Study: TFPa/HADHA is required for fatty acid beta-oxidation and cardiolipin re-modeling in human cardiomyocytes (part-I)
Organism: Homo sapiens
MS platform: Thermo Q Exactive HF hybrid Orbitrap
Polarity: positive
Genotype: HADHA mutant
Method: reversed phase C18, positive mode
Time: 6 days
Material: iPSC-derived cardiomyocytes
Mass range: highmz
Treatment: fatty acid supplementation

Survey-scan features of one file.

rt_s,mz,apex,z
360,1242.380,7.8e4,-
360,1219.881,7.7e4,2
361,1632.677,1.4e5,-
361,1230.880,9.5e4,2
361,1581.677,4.2e5,-
361,1568.680,4.1e5,2
361,1962.479,2.9e5,2
361,1215.928,2.1e5,2
361,1640.194,1.5e5,-
361,1952.491,1.4e5,-
361,1238.391,1.2e5,2
361,1208.393,1.1e5,2
361,1646.188,9.6e4,-
361,1648.185,8.7e4,-
361,1676.163,7.9e4,-
362,1992.010,4.5e5,2
362,1982.028,4.2e5,-
362,1973.982,3.4e5,1
362,1990.483,3.3e5,-
362,1627.692,3.2e5,1
362,1978.981,3.2e5,-
362,1989.998,3.1e5,-
362,1986.492,3.1e5,-
362,1986.984,2.7e5,-
362,1981.000,2.6e5,-
362,1610.739,2.6e5,-
362,1557.690,2.4e5,1
362,1638.181,2.2e5,-
362,1201.391,2.1e5,2
362,1233.385,1.9e5,2
362,1951.978,1.8e5,-
362,1641.697,1.8e5,2
362,1650.159,1.8e5,1
362,1658.171,1.7e5,-
362,1666.189,1.7e5,-
362,1656.170,1.7e5,-
362,1243.372,1.5e5,1
362,1622.156,1.5e5,-
362,1624.688,1.5e5,1
362,1596.708,1.5e5,-
362,1953.982,1.4e5,-
362,1638.698,1.4e5,1
362,1620.678,1.2e5,-
362,1246.895,1.1e5,2
362,1240.360,1.0e5,-
362,1266.372,1.0e5,-
362,1251.829,1.0e5,-
362,1653.170,1.0e5,-
362,1553.670,9.7e4,-
362,1946.461,8.6e4,-
362,1463.100,7.4e4,1
362,1996.507,3.7e5,1
362,1997.001,3.5e5,1
362,1578.472,2.8e5,-
362,1616.205,2.7e5,-
362,1577.540,1.9e5,-
362,1608.695,1.9e5,2
363,1983.492,4.0e5,-
363,1627.235,3.4e5,-
363,1554.190,3.0e5,1
363,1972.496,2.5e5,2
363,1641.192,2.1e5,1
363,1616.702,2.0e5,1
363,1606.690,1.7e5,-
363,1597.660,1.4e5,-
363,1634.668,8.3e4,-
363,1580.671,4.3e5,-
363,1976.481,3.8e5,-
363,1987.480,3.7e5,2
363,1977.966,3.3e5,-
363,1614.249,3.1e5,-
363,1578.687,2.9e5,-
363,1979.980,2.9e5,-
363,1652.260,2.7e5,1
363,1991.471,2.2e5,-
363,1605.666,2.1e5,-
363,1607.670,2.1e5,-
363,1570.670,1.9e5,-
363,1959.960,1.6e5,-
363,1637.264,1.3e5,-
363,1252.833,9.2e4,-
364,1978.454,3.4e5,-
364,1954.460,2.2e5,2
364,1943.953,1.5e5,-
364,1283.855,1.4e5,1
364,1558.416,1.3e5,-
364,1593.681,2.7e5,2
364,1596.135,1.9e5,-
364,1506.167,8.7e4,-
365,1510.118,2.7e5,1
365,1992.425,1.6e5,-
365,1504.170,1.4e5,-
365,1591.166,3.8e5,-
365,1958.913,3.3e5,1
365,1969.425,3.3e5,1
365,1571.640,3.2e5,2
365,1968.925,2.8e5,1
365,1584.650,2.6e5,1
365,1635.219,1.9e5,-
365,1981.926,1.9e5,2
365,1586.623,1.4e5,1
365,1636.255,1.3e5,-
365,1993.929,1.3e5,1
365,1990.939,1.2e5,-
365,1994.418,1.1e5,-
365,1618.192,8.4e4,1
365,1568.628,6.9e4,-
365,1606.635,5.9e4,-
365,1609.637,5.8e4,-
366,1486.123,3.9e5,1
366,1530.152,3.4e5,-
366,1562.615,3.4e5,1
366,1960.411,3.3e5,2
366,1980.434,2.9e5,-
366,1537.137,2.8e5,-
366,1955.908,2.6e5,2
366,1550.139,2.5e5,1
366,1973.415,2.3e5,1
366,1573.123,2.2e5,1
366,1472.104,2.2e5,1
366,1945.422,2.2e5,-
366,1573.607,2.1e5,1
366,1972.910,2.0e5,1
366,1610.118,2.0e5,1
366,1986.413,1.9e5,-
366,1983.909,1.8e5,1
366,1520.096,1.8e5,-
366,1595.207,1.5e5,-
366,1940.404,1.5e5,1
366,1925.407,1.4e5,1
366,1991.915,1.3e5,-
366,1924.914,1.3e5,1
366,1940.908,1.2e5,2
366,1540.362,1.2e5,1
366,1927.897,1.1e5,1
366,1928.405,1.1e5,1
366,1552.616,8.8e4,2
366,1640.175,7.9e4,-
366,1610.620,6.7e4,1
366,1638.268,6.6e4,-
366,1495.089,6.4e4,-
366,1445.056,6.1e4,1
366,1396.873,5.9e4,-
366,1547.119,2.7e5,1
366,1931.905,1.2e5,-
366,1551.623,1.1e5,2
366,1943.903,1.0e5,1
366,1636.136,8.2e4,-
366,1946.401,1.6e5,2
366,1967.409,1.6e5,-
366,1579.073,1.5e5,-
366,1911.896,1.3e5,1
366,1924.895,1.2e5,1
366,1926.391,1.1e5,-
366,1978.912,1.0e5,-
366,1977.401,7.5e4,1
366,1597.606,7.1e4,1
366,1553.611,5.3e4,1
366,1988.412,4.6e4,-
366,1556.600,3.9e4,1
366,1204.777,3.8e4,-
367,1610.100,1.8e5,1
367,1921.891,1.2e5,2
367,1537.608,1.2e5,1
367,1954.395,9.9e4,1
367,1915.397,9.2e4,1
367,1395.870,5.8e4,-
367,1544.619,4.5e4,-
367,1606.076,1.9e5,1
367,1548.600,1.4e5,1
367,1911.399,1.3e5,1
367,1941.899,1.2e5,-
367,1942.408,9.8e4,1
367,1932.410,9.4e4,2
367,1897.879,9.2e4,-
367,1914.890,8.1e4,-
367,1632.085,7.8e4,1
367,1546.631,7.7e4,-
367,1919.385,6.4e4,-
367,1528.066,5.9e4,1
367,1917.895,5.4e4,-
367,1512.599,5.3e4,-
367,1480.130,5.0e4,-
367,1907.386,4.7e4,1
367,1436.105,4.5e4,-
367,1600.056,3.9e4,1
367,1998.379,3.9e4,1
367,1520.192,3.8e4,-
367,1534.079,3.7e5,1
367,1427.103,6.7e4,1
367,1908.880,6.2e4,2
367,1523.591,5.7e4,-
367,1581.608,5.6e4,-
367,1526.614,4.9e4,-
367,1658.122,4.3e4,-
367,1895.375,4.3e4,1
367,1900.381,4.9e4,-
368,1519.190,9.3e4,-
368,1505.117,4.4e4,-
368,1884.379,3.4e4,-
368,1556.059,1.8e5,1
368,1470.086,6.1e4,1
368,1910.398,5.5e4,-
368,1534.591,4.2e4,-
368,1882.870,4.0e4,2
368,1605.079,3.6e4,-
368,1521.608,3.6e4,-
368,1484.062,2.6e5,1
368,1561.094,1.8e5,-
368,1506.043,1.6e5,1
368,1578.137,1.6e5,-
368,1448.104,1.3e5,1
368,1209.731,1.2e5,1
368,1570.099,9.6e4,-
368,1453.121,7.4e4,1
368,1952.890,5.2e4,-
368,1540.605,4.7e4,-
368,1503.114,4.3e4,1
368,1536.602,3.9e4,-
369,1563.638,4.8e4,-
369,1205.040,2.7e5,1
369,1308.082,9.7e4,1
369,1582.071,7.9e4,1
369,1609.106,4.7e4,-
369,1402.158,3.4e5,1
369,1579.141,1.6e5,-
369,1567.186,1.4e5,-
369,1386.161,1.1e5,1
369,1412.175,7.9e4,-
369,1480.142,7.6e4,1
369,1973.898,5.0e4,-
370,1376.141,4.0e5,1
370,1417.805,1.4e5,1
370,1286.095,7.4e4,1
370,1381.830,4.4e4,-
370,1517.607,3.7e4,-
370,1496.103,3.4e5,1
370,1511.080,2.8e5,-
370,1344.161,1.3e5,1
370,1593.205,1.2e5,-
370,1384.144,1.1e5,-
370,1360.701,8.0e4,3
370,1513.610,5.5e4,-
370,1428.175,5.4e4,1
370,1348.110,4.9e4,-
370,1382.923,3.8e4,-
371,1546.107,3.7e5,-
371,1564.157,3.6e5,1
371,1375.821,3.5e5,1
371,1319.857,2.6e5,1
371,1583.185,2.1e5,-
371,1354.894,2.0e5,1
371,1573.155,1.3e5,-
371,1577.216,1.1e5,-
371,1929.395,1.1e5,-
371,1568.094,9.4e4,1
371,1483.129,7.5e4,-
371,1890.392,7.1e4,-
371,1948.408,6.8e4,-
371,1952.378,6.4e4,-
371,1359.600,5.9e4,-
371,1600.193,5.7e4,-
371,1960.902,5.6e4,-
371,1544.191,4.4e5,-
371,1334.085,2.6e5,1
371,1558.069,1.5e5,1
371,1349.807,1.4e5,1
371,1342.097,1.3e5,1
371,1579.223,1.3e5,-
371,1608.194,9.3e4,-
371,1877.895,8.6e4,1
371,1257.068,7.8e4,1
371,1505.607,7.2e4,-
371,1879.397,6.4e4,-
371,1565.647,6.0e4,-
371,1948.891,5.5e4,1
371,1867.898,5.1e4,-
372,1312.110,1.8e5,1
372,1294.843,1.2e5,-
372,1320.118,1.1e5,1
372,1875.900,6.2e4,-
372,1529.606,1.7e5,1
372,1545.607,9.3e4,-
372,1955.895,5.3e4,-
373,1586.210,4.5e5,1
373,1545.096,4.4e5,-
373,1518.616,4.3e5,1
373,1511.626,1.3e5,1
373,1882.908,1.3e5,1
373,1328.876,8.0e4,-
373,1869.409,7.9e4,2
373,1484.116,7.0e4,-
373,1872.903,5.8e4,2
373,1462.122,3.6e5,1
373,1918.400,2.7e5,-
373,1914.899,2.6e5,1
373,1515.618,2.5e5,1
373,1554.236,2.5e5,-
373,1545.209,2.4e5,-
373,1914.400,2.4e5,-
373,1526.616,2.4e5,1
373,1507.625,2.2e5,1
373,1533.609,2.2e5,1
373,1879.903,2.1e5,2
373,1470.127,1.9e5,1
373,1924.404,1.8e5,-
373,1876.401,1.8e5,1
373,1546.235,1.7e5,1
373,1293.842,1.7e5,-
373,1876.906,1.6e5,1
373,1500.359,1.5e5,-
373,1883.405,1.4e5,2
373,1514.613,1.2e5,-
373,1553.239,1.2e5,-
373,1609.195,1.1e5,1
373,1489.130,1.1e5,-
373,1503.618,6.4e4,1
373,1421.057,6.4e4,-
373,1351.810,5.2e4,-
374,1922.396,1.8e5,2
374,1924.898,1.7e5,2
374,1617.201,1.0e5,-
374,1541.611,1.1e5,1
374,1577.266,3.3e5,1
374,1916.404,2.7e5,1
374,1585.267,2.7e5,-
374,1919.404,2.4e5,1
374,1929.902,1.8e5,1
374,1563.107,1.5e5,-
374,1934.905,1.4e5,-
374,1576.164,1.4e5,-
374,1538.611,1.3e5,1
374,1607.250,1.1e5,1
374,1951.405,9.9e4,1
374,1941.410,9.6e4,1
374,1947.904,9.3e4,-
374,1620.234,8.7e4,1
374,1555.137,5.3e4,-
374,1490.136,3.8e4,-
375,1544.096,4.1e5,-
375,1556.145,4.0e5,1
375,1546.621,1.5e5,1
375,1566.079,1.5e5,1
375,1936.910,1.4e5,1
375,1935.423,1.3e5,1
375,1599.236,1.2e5,1
375,1943.409,1.2e5,1
375,1550.622,1.0e5,1
375,1954.407,9.9e4,-
375,1554.608,7.9e4,1
375,1558.596,6.9e4,-
375,1567.629,6.4e4,-
375,1966.924,5.5e4,1
375,1613.264,3.8e4,-
375,1957.427,7.0e4,1
375,1974.415,4.6e4,1
375,1577.640,4.5e4,-
376,1570.110,3.0e5,1
376,1553.171,2.0e5,-
376,1385.866,1.8e5,1
376,1950.911,9.1e4,1
376,1948.916,9.1e4,-
376,1557.619,9.0e4,-
376,1559.626,8.4e4,1
376,1553.634,7.9e4,2
376,1585.086,7.0e4,1
376,1957.920,6.8e4,1
376,1970.413,6.6e4,2
376,1960.421,6.3e4,1
376,1579.239,6.2e4,-
376,1964.415,5.8e4,2
376,1966.424,5.4e4,-
376,1982.393,5.3e4,-
376,1988.391,5.1e4,-
376,1982.909,4.9e4,-
376,1989.424,4.1e4,-
376,1583.633,3.8e4,-
376,1989.887,3.5e4,-
376,1954.920,8.7e4,-
376,1563.627,6.7e4,1
376,1969.910,6.0e4,1
376,1962.914,5.7e4,1
376,1570.625,5.3e4,1
376,1979.918,5.3e4,1
376,1633.261,4.5e4,1
376,1610.107,4.4e4,-
376,1980.436,3.5e4,2
376,1592.088,1.5e5,1
376,1974.921,5.1e4,1
376,1576.629,4.5e4,-
376,1984.906,3.9e4,-
376,1207.992,3.6e4,1
376,1660.061,3.5e4,-
376,1611.090,3.5e4,-
376,1578.117,1.6e5,1
376,1600.092,9.4e4,1
376,1588.156,5.6e4,-
376,1569.079,3.8e4,-
376,1207.055,3.4e4,1
377,1986.922,3.4e4,-
